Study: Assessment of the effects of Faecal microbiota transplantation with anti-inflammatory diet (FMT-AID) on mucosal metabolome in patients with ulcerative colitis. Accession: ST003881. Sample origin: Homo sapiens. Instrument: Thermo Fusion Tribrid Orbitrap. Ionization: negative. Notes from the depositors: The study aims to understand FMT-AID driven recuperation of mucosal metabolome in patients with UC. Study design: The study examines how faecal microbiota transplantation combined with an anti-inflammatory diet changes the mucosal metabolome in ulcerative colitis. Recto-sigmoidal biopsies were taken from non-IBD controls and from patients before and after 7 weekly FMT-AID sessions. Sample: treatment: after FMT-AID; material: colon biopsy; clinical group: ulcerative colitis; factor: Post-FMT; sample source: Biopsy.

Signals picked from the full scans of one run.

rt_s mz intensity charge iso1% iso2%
48 219.016 7.2e4 - - -
50 161.063 2.2e5 - - -
50 149.045 1.9e5 - - -
50 217.016 1.9e5 - - -
50 243.967 1.7e5 - - -
50 285.019 1.6e5 - - -
50 230.007 1.5e5 - - -
50 243.039 1.4e5 - - -
50 763.194 1.4e5 - - -
50 336.062 1.2e5 - - -
50 247.058 1.2e5 - - -
50 122.966 9.7e4 - - -
50 139.980 9.7e4 - - -
50 433.114 9.7e4 - - -
50 368.060 9.1e4 - - -
50 223.046 8.4e4 - - -
50 179.015 7.3e4 - - -
50 335.069 6.5e4 - - -
52 111.009 2.1e5 - - -
52 372.082 1.8e5 - - -
52 301.045 1.0e5 - - -
52 304.034 9.9e4 - - -
52 85.029 9.7e4 - - -
52 384.038 9.1e4 - - -
52 379.083 7.6e4 - - -
52 341.944 4.8e4 - - -
53 134.865 1.4e5 - - -
53 232.903 1.1e5 - - -
53 134.866 6.1e4 - - -
53 364.986 5.0e4 - - -
53 303.050 4.7e4 - - -
53 236.078 4.4e4 - - -
53 378.014 4.0e4 - - -
55 99.009 1.9e5 - - -
55 221.852 1.8e5 - - -
55 223.849 1.7e5 - - -
55 365.050 1.3e5 - - -
55 258.039 1.1e5 - - -
55 342.072 1.0e5 - - -
55 398.887 9.1e4 - - -
